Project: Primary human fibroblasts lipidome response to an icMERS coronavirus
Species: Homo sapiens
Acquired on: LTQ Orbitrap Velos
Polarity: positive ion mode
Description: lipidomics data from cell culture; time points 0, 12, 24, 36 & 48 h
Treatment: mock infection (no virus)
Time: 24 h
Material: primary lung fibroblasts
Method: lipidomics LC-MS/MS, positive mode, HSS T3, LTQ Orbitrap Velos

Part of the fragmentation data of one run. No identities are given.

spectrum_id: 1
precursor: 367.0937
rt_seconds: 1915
peaks:
  123.0657: 55
  137.0481: 62
  167.0913: 127
  181.1097: 41
  212.2260: 77
  240.2821: 42
  253.2352: 55
  254.3110: 53
  255.2323: 41
  268.2834: 54
  269.2780: 45
  283.2316: 49
  285.2544: 71
  293.3347: 54
  296.2625: 96
  305.3563: 59
  307.3185: 61
  309.0341: 425
  310.3159: 45
  311.3550: 122
  325.3040: 63
  331.3508: 160
  340.1295: 146
  349.4010: 999
  350.2864: 89

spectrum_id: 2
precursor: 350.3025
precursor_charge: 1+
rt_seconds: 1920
peaks:
  320.2919: 999
  350.3067: 809

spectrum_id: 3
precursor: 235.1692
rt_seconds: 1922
peaks:
  81.0223: 97
  83.0567: 41
  109.0523: 161
  111.0767: 42
  112.9761: 97
  118.1299: 999
  123.1062: 226
  124.8922: 65
  133.1279: 78
  145.1153: 71
  147.0952: 93
  149.1754: 42
  159.1497: 70
  165.0974: 62
  176.0187: 165
  177.1880: 131
  189.0947: 55
  191.1942: 211
  193.0252: 106
  194.0543: 54
  207.1810: 67
  217.2131: 777

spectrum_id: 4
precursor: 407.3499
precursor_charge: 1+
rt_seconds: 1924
peaks:
  165.0981: 58
  167.1211: 41
  179.1249: 47
  182.9920: 158
  193.2065: 48
  207.2624: 48
  221.1228: 45
  239.1809: 147
  265.2754: 53
  277.1408: 175
  295.1348: 582
  309.3342: 44
  341.3679: 67
  348.3593: 41
  349.4064: 129
  363.3866: 48
  375.6811: 61
  389.4492: 999
  390.2792: 122

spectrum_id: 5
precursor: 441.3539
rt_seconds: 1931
peaks:
  175.1031: 48
  269.2660: 100
  283.1329: 67
  301.3465: 65
  311.1764: 115
  315.3041: 57
  329.2436: 121
  339.2313: 101
  355.1708: 143
  356.1608: 79
  357.3590: 41
  381.2688: 95
  382.2015: 65
  385.2661: 999
  395.4474: 272
  399.4691: 51
  423.3541: 436
  424.4318: 334
  432.8797: 60

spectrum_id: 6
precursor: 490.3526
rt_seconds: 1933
peaks:
  273.0941: 83
  329.2627: 210
  434.3893: 79
  455.2311: 291
  472.3438: 260
  473.3735: 999
  481.6960: 84

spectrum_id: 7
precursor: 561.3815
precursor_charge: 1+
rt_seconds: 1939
peaks:
  207.1431: 227
  316.3575: 227
  353.3075: 130
  361.3592: 350
  363.2679: 127
  370.3754: 112
  377.0160: 164
  388.3736: 109
  403.9743: 114
  417.4154: 136
  435.4147: 105
  443.5037: 203
  445.4379: 126
  460.7902: 158
  467.3029: 127
  476.2737: 268
  484.4471: 149
  497.9704: 119
  501.4651: 669
  504.2732: 154
  505.3929: 121
  515.6613: 215
  516.7740: 569
  525.4971: 164
  526.3704: 107
  529.6030: 201
  543.5434: 999
  544.4026: 192

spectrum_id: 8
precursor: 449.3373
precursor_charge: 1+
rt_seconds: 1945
peaks:
  123.1212: 52
  153.1523: 52
  165.1489: 49
  209.2110: 44
  221.2238: 49
  388.8607: 40
  391.1559: 43
  393.3845: 106
  431.4616: 999
  432.4591: 117
  433.2583: 73

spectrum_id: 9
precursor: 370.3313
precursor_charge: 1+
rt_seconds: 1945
peaks:
  95.0852: 475
  96.0803: 38
  97.1008: 674
  99.0799: 100
  106.0854: 51
  109.1009: 435
  111.1166: 332
  113.0959: 159
  123.1167: 262
  125.1322: 112
  127.1115: 158
  135.1171: 54
  137.1322: 141
  141.1267: 87
  151.1482: 61
  155.1424: 68
  165.1626: 68
  179.1801: 39
  193.1967: 43
  305.3198: 108
  323.3320: 61
  324.3267: 44
  328.3212: 512
  334.3099: 351
  339.3236: 57
  340.3570: 186
  352.3210: 276
  370.3338: 999

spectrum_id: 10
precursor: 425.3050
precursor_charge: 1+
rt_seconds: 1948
peaks:
  267.2475: 89
  285.3453: 65
  301.2686: 42
  313.3260: 108
  323.3526: 99
  341.3516: 406
  368.6651: 48
  369.3053: 999
  397.4063: 76
  406.7931: 75
  407.4858: 219
  408.3755: 97

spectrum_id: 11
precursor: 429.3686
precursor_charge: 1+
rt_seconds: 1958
peaks:
  149.0121: 62
  184.9763: 54
  203.2171: 70
  205.0846: 84
  231.1948: 53
  270.2286: 128
  298.3710: 166
  301.3189: 44
  309.3148: 47
  310.2549: 82
  311.3493: 267
  317.3799: 96
  318.9583: 320
  320.0836: 61
  341.1029: 751
  342.1090: 77
  345.1124: 62
  355.4056: 153
  359.1191: 239
  359.9942: 100
  369.3524: 75
  370.9726: 178
  387.9075: 116
  393.4664: 94
  401.8239: 120
  411.4465: 999
  420.0219: 50
  424.3517: 69

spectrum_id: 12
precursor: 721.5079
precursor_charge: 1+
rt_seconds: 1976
peaks:
  183.9670: 999
  185.0441: 216
  231.1234: 95
  340.0893: 135
  415.4384: 202
  496.3506: 90
  539.4119: 80
  549.6790: 124
  590.8491: 158
  597.5861: 387
  598.4304: 135
  603.2831: 73
  606.7277: 502
  621.4418: 117
  627.5101: 74
  634.6068: 74
  635.5459: 111
  636.3326: 197
  643.7695: 163
  661.6321: 106
  663.5950: 241
  675.5840: 109
  677.5540: 101
  678.1832: 104
  700.7523: 134
  702.8542: 120
  703.4561: 231
  704.7300: 304

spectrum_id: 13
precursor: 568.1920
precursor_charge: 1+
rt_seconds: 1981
peaks:
  355.1478: 51
  371.1773: 245
  505.5373: 46
  507.4744: 179
  508.3085: 61
  510.4858: 55
  517.6088: 82
  519.1523: 999
  520.3253: 41
  523.3732: 82
  549.5361: 129
  550.5319: 164
  551.5974: 341

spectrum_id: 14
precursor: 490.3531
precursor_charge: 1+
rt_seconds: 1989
peaks:
  151.1119: 115
  329.1985: 135
  430.5080: 80
  454.9302: 50
  455.5369: 135
  472.6561: 367
  473.4102: 999
  482.0265: 80

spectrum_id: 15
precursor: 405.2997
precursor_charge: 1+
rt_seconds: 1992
peaks:
  71.0403: 61
  85.1180: 87
  99.1229: 99
  109.0361: 52
  113.0227: 165
  127.0818: 203
  141.1374: 127
  147.1370: 55
  148.9280: 195
  153.0720: 55
  233.1241: 110
  237.1312: 68
  247.1840: 263
  261.1212: 369
  265.1700: 330
  275.2271: 282
  279.1826: 184
  289.2181: 85
  293.2607: 121
  307.2277: 122
  321.3918: 62
  345.2644: 93
  347.2465: 192
  361.4339: 58
  369.3717: 121
  370.2969: 86
  387.3208: 999
  388.3151: 68

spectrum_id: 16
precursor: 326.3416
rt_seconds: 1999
peaks:
  70.0797: 160
  71.0701: 119
  74.0488: 483
  83.1079: 57
  88.1031: 45
  89.0207: 42
  101.9806: 87
  110.0994: 190
  111.0834: 86
  121.0612: 54
  135.0151: 84
  143.0401: 98
  167.1941: 49
  174.9363: 82
  194.1635: 56
  206.2619: 43
  230.1884: 53
  249.9991: 61
  251.0100: 284
  255.0965: 53
  257.2716: 45
  258.3019: 54
  290.3437: 181
  291.2082: 131
  298.2890: 84
  307.3083: 82
  308.3520: 999
  309.2365: 322

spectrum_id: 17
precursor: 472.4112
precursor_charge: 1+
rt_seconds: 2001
peaks:
  135.0908: 148
  157.1215: 322
  171.0652: 153
  188.1251: 323
  238.3014: 113
  245.1770: 121
  256.1826: 131
  285.3289: 292
  313.2582: 307
  328.2719: 404
  343.9662: 127
  384.3423: 154
  386.2368: 170
  387.2696: 395
  393.4309: 189
  397.2646: 124
  409.4115: 623
  412.3798: 612
  416.3946: 145
  417.4944: 938
  422.3767: 177
  427.5159: 374
  428.9855: 193
  430.1826: 120
  437.4291: 202
  448.4812: 242
  454.4786: 999
  463.9567: 226

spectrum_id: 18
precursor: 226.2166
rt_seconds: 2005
peaks:
  138.1610: 63
  147.1016: 171
  166.1496: 256
  167.0999: 826
  184.2111: 270
  185.0362: 48
  191.2030: 752
  208.1524: 999
  209.2226: 662
  210.1390: 70

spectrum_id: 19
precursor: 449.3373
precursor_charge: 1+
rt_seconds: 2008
peaks:
  141.0573: 49
  153.1373: 44
  179.0501: 43
  239.1665: 51
  247.2251: 42
  293.1044: 53
  295.2310: 52
  375.3650: 47
  389.3810: 225
  393.4163: 47
  404.3906: 65
  407.4664: 108
  431.4073: 999
  432.2975: 59
  433.1584: 117
  434.0746: 46
  441.4196: 47

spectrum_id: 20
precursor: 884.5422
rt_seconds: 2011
peaks:
  227.1402: 869
  271.2186: 72
  280.1390: 129
  314.9864: 52
  323.3388: 80
  398.8447: 181
  488.4368: 178
  504.5846: 78
  518.4153: 62
  563.7991: 98
  617.5940: 76
  623.8069: 99
  641.6731: 143
  651.8513: 191
  725.8534: 155
  768.7451: 202
  773.7720: 110
  783.7928: 72
  794.3074: 78
  797.8229: 148
  800.0018: 428
  802.1950: 58
  813.0773: 64
  824.6406: 67
  841.1464: 65
  848.7097: 217
  866.5214: 999
  867.4382: 269

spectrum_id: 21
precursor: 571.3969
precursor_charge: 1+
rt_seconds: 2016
peaks:
  203.1570: 171
  221.1379: 55
  295.6971: 46
  309.3077: 85
  327.9921: 89
  356.7260: 82
  372.2681: 55
  390.3936: 49
  401.3608: 69
  433.5211: 78
  436.9075: 54
  486.3825: 308
  489.9443: 48
  499.7713: 105
  508.5422: 100
  511.4810: 126
  513.3405: 83
  514.4918: 54
  515.4702: 113
  525.6188: 56
  526.7632: 168
  529.4337: 215
  535.5546: 80
  541.6519: 53
  553.5787: 999
  554.5715: 350
  562.1849: 134
  563.3419: 152

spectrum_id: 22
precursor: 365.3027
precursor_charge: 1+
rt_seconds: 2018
peaks:
  95.0859: 47
  97.1019: 42
  109.1004: 74
  111.1171: 32
  123.1165: 85
  137.1331: 54
  145.9907: 27
  145.9989: 25
  148.9317: 26
  149.1317: 33
  151.1475: 42
  177.1655: 32
  203.0510: 48
  220.8683: 28
  234.8452: 30
  307.2884: 29
  365.3035: 999

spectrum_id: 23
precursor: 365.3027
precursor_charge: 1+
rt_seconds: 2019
peaks:
  95.0435: 331
  97.0575: 497
  117.1500: 490
  123.0232: 999
  151.0187: 330
  155.1608: 415
  159.0198: 294
  165.1500: 353
  167.0054: 259
  179.1846: 590
  221.1864: 620
  225.0757: 357
  229.2596: 312
  241.2247: 275
  251.2424: 382
  253.2412: 842
  255.1737: 832
  263.1848: 628
  269.2715: 347
  281.3367: 300
  295.3499: 362
  299.7974: 585
  302.8478: 268
  305.2865: 964
  306.9577: 844
  307.9417: 267
  309.3810: 525
  337.4090: 434

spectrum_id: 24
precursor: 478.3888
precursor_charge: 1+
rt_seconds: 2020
peaks:
  378.3437: 87
  391.2977: 44
  415.2306: 47
  418.2867: 43
  433.4534: 104
  435.3306: 43
  459.5490: 47
  460.4641: 479
  461.4253: 999
  462.2465: 71
  469.4681: 40

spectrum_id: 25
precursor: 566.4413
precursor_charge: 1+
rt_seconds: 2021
peaks:
  180.0726: 46
  369.4298: 999
  505.7359: 48
  506.5833: 117
  508.5262: 43
  510.4449: 59
  522.5670: 41
  530.7634: 48
  531.6182: 125
  533.6656: 60
  548.0311: 52
  548.6493: 271
  549.6367: 206

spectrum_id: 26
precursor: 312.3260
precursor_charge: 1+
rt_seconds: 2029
peaks:
  118.0708: 69
  127.1096: 41
  155.1515: 112
  183.2359: 80
  192.1631: 87
  193.1695: 60
  194.0691: 71
  212.0695: 41
  226.8154: 135
  234.1097: 47
  235.1829: 92
  237.2192: 44
  245.1630: 122
  252.2768: 98
  253.2839: 65
  266.2581: 125
  267.1147: 121
  276.3158: 392
  278.1436: 52
  280.2623: 128
  281.2999: 120
  282.3393: 79
  285.2724: 110
  294.2582: 999
  295.2259: 323

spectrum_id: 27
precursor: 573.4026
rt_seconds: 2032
peaks:
  145.8307: 216
  280.2580: 112
  311.3605: 162
  317.2554: 151
  379.3913: 112
  389.4182: 91
  400.4137: 188
  427.8826: 111
  428.4962: 135
  453.2886: 95
  456.3409: 259
  461.6772: 80
  462.5154: 92
  485.5099: 102
  488.0088: 166
  488.6989: 227
  510.6825: 264
  511.6638: 189
  513.5314: 493
  514.9644: 269
  515.5857: 83
  517.5168: 445
  528.6215: 220
  529.6628: 105
  537.5861: 248
  554.6143: 219
  555.5861: 999
  556.6184: 319

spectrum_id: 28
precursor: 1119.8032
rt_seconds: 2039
peaks:
  493.3814: 110
  571.5200: 999
  708.0468: 44
  717.4268: 190
  789.2945: 127
  838.0168: 62
  845.7693: 175
  880.6958: 72
  899.8120: 137
  952.6060: 76
  979.7499: 81
  1019.6307: 65
  1034.5280: 43
  1035.4213: 46
  1059.7080: 43
  1060.3718: 123
  1083.8552: 162
  1084.4619: 112
  1101.6809: 179
  1102.7053: 116
  1119.8181: 205

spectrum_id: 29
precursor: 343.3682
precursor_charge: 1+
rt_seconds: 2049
peaks:
  97.0820: 95
  111.0589: 92
  175.1440: 351
  180.9571: 152
  185.0591: 146
  241.1689: 451
  243.1773: 699
  247.2660: 192
  256.0347: 304
  259.2998: 999
  265.1751: 380
  269.3152: 127
  283.2495: 749
  287.3476: 658
  297.2845: 401
  299.2018: 694
  311.3300: 527
  313.1976: 141
  315.3112: 480
  339.2519: 186

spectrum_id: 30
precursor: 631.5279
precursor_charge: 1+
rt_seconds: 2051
peaks:
  363.2716: 9
  364.2788: 8
  431.3362: 29
  432.3395: 83
  433.3414: 44
  462.3415: 11
  475.3976: 35
  476.4027: 97
  477.4051: 44
  488.4018: 16
  502.4152: 8
  517.3961: 42
  518.4000: 184
  519.4030: 125
  544.4642: 39
  545.4687: 26
  557.4701: 9
  558.4814: 18
  559.4893: 8
  613.5227: 8
  615.5101: 10
  616.5057: 8
  631.5295: 999

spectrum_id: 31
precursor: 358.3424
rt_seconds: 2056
peaks:
  95.0589: 106
  104.0455: 161
  125.0112: 248
  197.2007: 85
  201.0081: 195
  204.2627: 67
  209.0840: 288
  217.2218: 201
  223.1817: 96
  284.3332: 117
  299.1525: 248
  300.1076: 143
  313.3821: 999
  315.1758: 167
  316.2260: 200
  317.3643: 77
  320.1298: 86
  322.2229: 249
  330.4019: 90
  341.3523: 969
  343.2546: 140

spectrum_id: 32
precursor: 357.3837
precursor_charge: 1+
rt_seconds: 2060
peaks:
  109.1015: 324
  130.9516: 378
  141.0859: 347
  196.9454: 403
  242.1538: 362
  247.2254: 323
  248.8186: 334
  268.9975: 442
  285.0097: 504
  287.0069: 999
  288.0138: 403
  339.3462: 491
  340.3278: 612

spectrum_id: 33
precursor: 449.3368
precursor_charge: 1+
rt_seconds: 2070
peaks:
  123.0297: 108
  127.1482: 48
  193.2037: 47
  247.2741: 110
  261.2707: 135
  265.2072: 53
  289.2917: 67
  291.1500: 45
  347.4137: 40
  350.3665: 44
  355.4020: 50
  364.7294: 98
  376.2696: 80
  377.4316: 65
  389.3587: 327
  390.4724: 40
  391.4198: 103
  392.7754: 110
  404.0937: 159
  407.1070: 71
  411.3344: 71
  413.4478: 99
  431.3881: 999
  433.0020: 130

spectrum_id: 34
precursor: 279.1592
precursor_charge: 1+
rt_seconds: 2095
peaks:
  149.0232: 999

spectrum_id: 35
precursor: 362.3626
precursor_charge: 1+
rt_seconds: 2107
peaks:
  83.9415: 75
  87.0152: 111
  90.9903: 76
  95.1236: 109
  117.0155: 45
  123.0520: 114
  129.9992: 235
  154.1011: 202
  162.0349: 229
  168.9748: 369
  177.1816: 246
  179.1003: 158
  180.1596: 42
  203.2282: 538
  204.2303: 264
  208.2381: 115
  226.1999: 71
  248.2880: 65
  250.1763: 218
  298.6966: 86
  306.1629: 183
  327.1753: 288
  344.4257: 999

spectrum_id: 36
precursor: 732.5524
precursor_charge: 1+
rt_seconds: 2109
peaks:
  184.0095: 999
  547.5767: 72
  714.6834: 123
  715.6710: 102

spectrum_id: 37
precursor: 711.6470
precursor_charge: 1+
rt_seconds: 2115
peaks:
  184.1149: 219
  323.2879: 163
  365.2312: 178
  367.3532: 401
  414.4271: 193
  437.4285: 168
  457.4443: 178
  501.5677: 198
  503.4374: 204
  546.5895: 174
  569.4453: 330
  587.5811: 484
  588.5923: 189
  613.6708: 180
  615.0033: 675
  621.6865: 220
  626.1533: 619
  631.0168: 264
  635.6666: 350
  636.5753: 179
  637.8387: 178
  652.8799: 985
  653.6259: 336
  667.7669: 259
  669.4836: 432
  693.5987: 999
  694.5110: 743
  696.0384: 161

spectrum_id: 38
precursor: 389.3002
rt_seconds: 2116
peaks:
  108.0704: 45
  122.9768: 104
  132.1480: 112
  136.9813: 92
  142.9289: 42
  156.1005: 61
  207.2511: 45
  211.1877: 46
  217.1809: 48
  243.2907: 53
  255.3075: 82
  258.2899: 45
  270.1541: 41
  273.1863: 49
  277.2537: 80
  279.1444: 60
  286.2073: 45
  307.3709: 51
  315.3293: 76
  317.3459: 40
  353.2995: 117
  361.2858: 58
  371.4387: 999
  372.3550: 242
  381.0180: 66

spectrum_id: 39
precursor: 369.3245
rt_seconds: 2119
peaks:
  102.8953: 21
  112.0756: 103
  113.0796: 27
  281.7450: 21
  323.1989: 25
  324.3268: 65
  327.0764: 56
  350.3361: 22
  351.3448: 452
  369.3236: 999

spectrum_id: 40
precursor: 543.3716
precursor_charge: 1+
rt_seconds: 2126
peaks:
  279.1718: 63
  292.2502: 50
  298.7924: 89
  309.2124: 69
  323.3368: 73
  339.1008: 71
  376.2738: 45
  399.2489: 54
  411.4008: 129
  413.3088: 89
  416.0758: 47
  467.4146: 132
  473.5349: 42
  483.5051: 92
  484.3127: 71
  485.5092: 112
  496.5753: 190
  500.5766: 42
  508.4563: 533
  511.6620: 59
  517.3523: 87
  524.6149: 81
  525.4888: 704
  526.5193: 999
  534.5916: 70

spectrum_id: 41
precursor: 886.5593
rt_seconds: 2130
peaks:
  283.1484: 808
  411.4282: 120
  441.2436: 900
  469.4511: 250
  485.2064: 472
  496.3719: 151
  509.2914: 999
  519.4238: 135
  570.3745: 154
  587.2632: 223
  604.0857: 169
  618.1844: 175
  626.4641: 336
  666.7703: 123
  669.5266: 156
  701.9973: 200
  703.7721: 113
  783.8234: 179
  784.7596: 303
  798.6260: 205
  799.7182: 439
  801.2803: 162
  824.8961: 209
  826.6089: 423
  840.6111: 188
  850.6766: 200
  868.8166: 529
  869.6342: 340

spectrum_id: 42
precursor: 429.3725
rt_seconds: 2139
peaks:
  181.1070: 103
  203.1422: 51
  209.1283: 79
  213.2673: 68
  298.2729: 68
  299.2317: 43
  301.2924: 54
  303.1910: 397
  318.9723: 438
  341.1282: 481
  342.2606: 45
  343.2859: 245
  355.3396: 50
  359.0635: 195
  360.2211: 68
  369.3568: 176
  371.1966: 94
  372.7926: 142
  373.3980: 387
  393.4437: 370
  411.4879: 999
  412.4182: 219
  418.0334: 108

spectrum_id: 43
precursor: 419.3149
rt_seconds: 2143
peaks:
  71.0549: 119
  85.0604: 146
  127.0504: 915
  140.9528: 75
  148.9712: 71
  166.9955: 140
  217.1608: 67
  261.1324: 186
  265.3155: 101
  274.0107: 92
  275.2060: 597
  279.1349: 315
  289.1161: 76
  293.1647: 999
  307.2513: 81
  331.3327: 87
  335.0920: 61
  351.3780: 76
  359.2316: 61
  361.2397: 92
  362.2507: 89
  363.2980: 243
  373.3774: 59
  374.2672: 102
  375.2788: 104
  383.4106: 138
  401.2876: 364
  402.3791: 66

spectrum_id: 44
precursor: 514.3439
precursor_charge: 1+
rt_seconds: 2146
peaks:
  252.1145: 151
  270.1245: 73
  346.1552: 92
  402.2187: 999
  458.2814: 663
  514.3446: 339

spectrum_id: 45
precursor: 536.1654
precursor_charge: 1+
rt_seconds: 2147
peaks:
  90.0284: 45
  100.0332: 53
  104.0536: 48
  104.1066: 168
  149.0448: 608
  167.0545: 81
  170.8701: 62
  209.0751: 54
  221.0842: 162
  247.7427: 56
  281.0508: 999
  299.0616: 973
  301.1454: 59
  341.0198: 108
  344.9750: 221
  359.0288: 123
  388.2394: 68
  415.0368: 557
  415.2163: 56
  497.2986: 58
  528.6821: 56

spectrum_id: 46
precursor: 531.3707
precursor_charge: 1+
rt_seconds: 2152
peaks:
  147.0441: 59
  187.2168: 75
  205.1605: 91
  230.1422: 79
  271.1186: 60
  285.1269: 63
  297.1939: 68
  309.1805: 197
  345.0048: 97
  371.4425: 235
  410.4968: 72
  417.5137: 90
  435.2779: 163
  442.4956: 102
  449.1566: 219
  455.4111: 107
  457.3956: 169
  471.4907: 259
  473.3766: 204
  475.4601: 368
  485.5892: 189
  489.8699: 167
  495.5103: 327
  496.4806: 351
  499.6042: 87
  512.7543: 201
  513.5768: 999
  514.6242: 373

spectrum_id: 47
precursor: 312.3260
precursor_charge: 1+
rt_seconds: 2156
peaks:
  74.0938: 433
  96.0063: 210
  115.9277: 107
  125.0403: 88
  134.8259: 94
  139.0600: 231
  144.1656: 246
  162.1657: 51
  166.1841: 54
  172.1727: 99
  206.1118: 57
  228.2712: 71
  234.1860: 109
  238.1602: 211
  250.1095: 123
  270.1472: 152
  271.1051: 260
  294.2685: 999
  295.2673: 437

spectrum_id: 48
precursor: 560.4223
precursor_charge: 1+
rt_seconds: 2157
peaks:
  229.1861: 52
  231.0675: 80
  236.0021: 51
  242.1503: 81
  261.2669: 54
  276.0139: 60
  284.8662: 53
  293.2891: 53
  308.3498: 73
  334.3339: 59
  335.4029: 101
  337.2843: 46
  402.8521: 113
  412.3951: 62
  442.3516: 86
  473.4460: 999
  475.3454: 95
  497.4371: 80
  501.4467: 169
  502.6923: 172
  504.4518: 174
  515.4520: 224
  516.5123: 68
  528.4290: 50
  542.5383: 706
  543.4023: 633
  544.7278: 87
  551.8675: 124

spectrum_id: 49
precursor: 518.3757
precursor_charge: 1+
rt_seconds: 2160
peaks:
  361.1924: 642
  417.2553: 999
  473.3174: 490

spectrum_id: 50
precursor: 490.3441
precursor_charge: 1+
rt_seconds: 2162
peaks:
  110.9911: 54
  133.0698: 63
  195.1921: 53
  227.1753: 85
  284.0905: 112
  295.3473: 46
  347.1573: 88
  351.2153: 54
  356.1396: 193
  359.4295: 101
  378.4575: 61
  394.4391: 65
  416.2594: 51
  428.2818: 136
  430.4631: 179
  431.4251: 50
  432.4750: 81
  433.5175: 63
  439.3988: 163
  441.2586: 100
  444.3568: 173
  454.6546: 211
  455.2863: 44
  455.9578: 55
  457.7487: 86
  472.4367: 750
  473.3375: 999
  481.7131: 431

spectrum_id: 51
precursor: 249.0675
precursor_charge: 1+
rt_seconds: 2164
peaks:
  118.0759: 335
  123.0600: 108
  132.0435: 999
  160.9837: 105
  173.0732: 57
  176.1360: 70
  231.2759: 68
